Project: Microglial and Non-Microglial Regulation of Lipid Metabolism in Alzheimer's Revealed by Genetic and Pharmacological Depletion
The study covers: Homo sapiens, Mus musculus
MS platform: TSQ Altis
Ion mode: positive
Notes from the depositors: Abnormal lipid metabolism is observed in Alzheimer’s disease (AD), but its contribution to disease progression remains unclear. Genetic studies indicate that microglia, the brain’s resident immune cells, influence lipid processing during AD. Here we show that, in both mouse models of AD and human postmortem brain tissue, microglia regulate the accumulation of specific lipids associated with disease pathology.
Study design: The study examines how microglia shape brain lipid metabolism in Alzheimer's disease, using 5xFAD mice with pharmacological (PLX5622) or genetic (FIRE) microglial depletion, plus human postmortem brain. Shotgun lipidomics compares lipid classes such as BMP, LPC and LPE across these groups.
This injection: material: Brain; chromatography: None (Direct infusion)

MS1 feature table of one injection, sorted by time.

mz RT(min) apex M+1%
636.1 6.66 2.9e5 -
625.4 6.70 6.3e5 42
624.5 6.70 5.5e5 -
901.5 6.71 6.6e5 -
621.6 6.71 3.1e5 -
927.7 6.71 2.9e5 -
706.5 6.74 3.4e5 -
890.3 6.74 3.3e5 -
707.5 6.74 3.3e5 -
758.7 6.75 3.4e5 -
830.1 6.78 4.3e5 -
942.6 6.79 3.9e5 -
857.8 6.79 3.4e5 -
667.2 6.81 3.0e5 -
884.3 6.82 2.9e5 -
629.4 6.83 7.0e5 -
913.5 6.83 3.3e5 -
874.7 6.89 4.5e5 -
678.4 6.94 7.4e5 -
826.2 6.95 3.5e5 -
